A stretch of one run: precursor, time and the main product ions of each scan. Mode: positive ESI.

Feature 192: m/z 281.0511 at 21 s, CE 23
58.0555;61,83.1031;65,175.1496;71,281.0514;100

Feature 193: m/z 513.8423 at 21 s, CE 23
62.7378;98,77.2228;73,83.2357;100,208.7696;82,221.4329;92,250.0638;81,335.2824;77

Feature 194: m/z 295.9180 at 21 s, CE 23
53.4427;77,55.7726;80,55.8755;77,56.7584;95,57.1223;98,61.0543;90,67.5781;99,73.2799;90,75.6930;92,78.1388;99,84.4877;82,94.3935;93,113.1306;88,117.2850;81,229.3244;90,273.4952;100,280.5904;89

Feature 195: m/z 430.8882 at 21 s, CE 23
81.9753;34,108.0368;30,360.0286;61,361.0272;100

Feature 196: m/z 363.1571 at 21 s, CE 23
50.0584;17,64.0792;15,74.9068;16,160.0232;17,233.0549;27,318.9952;19,363.1569;100

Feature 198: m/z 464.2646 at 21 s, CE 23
52.1404;92,63.8609;96,72.7522;92,79.4933;95,117.0552;83,144.6973;88,158.1241;100,162.6472;96,233.2664;92

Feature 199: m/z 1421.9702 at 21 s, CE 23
147.8802;17,147.9670;18,709.0994;18,835.6832;20,1421.9768;100

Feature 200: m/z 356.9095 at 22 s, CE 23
50.5967;100,53.2936;82,57.5567;94,147.3464;85

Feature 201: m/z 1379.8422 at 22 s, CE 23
202.0658;100,583.4883;62,941.6752;67,1078.3419;69,1306.1970;70

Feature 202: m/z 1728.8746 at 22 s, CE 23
153.0757;75,185.2323;79,213.0535;80,241.7723;100,339.3049;96,1131.6222;94,1721.2452;80

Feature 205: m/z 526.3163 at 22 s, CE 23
59.0248;93,59.8872;85,67.9563;91,86.8634;92,95.9055;100,110.9681;89,154.0672;99,332.0333;84,343.8239;92

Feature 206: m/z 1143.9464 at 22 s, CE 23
121.6135;85,122.8019;100,154.1479;90,189.0992;91

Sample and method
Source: Homo sapiens
MS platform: Thermo Orbitrap Exploris 240
Sample: material: cultured fibroblast cells; treatment: HCMV infection (TB40/E-GFP); time: 24 hours post infection; strain: HFF-hTERT fibroblasts; chromatography: Reversed phase; Phenomenex Kinetex C18 (100 x 2.1mm,2.6um)
Data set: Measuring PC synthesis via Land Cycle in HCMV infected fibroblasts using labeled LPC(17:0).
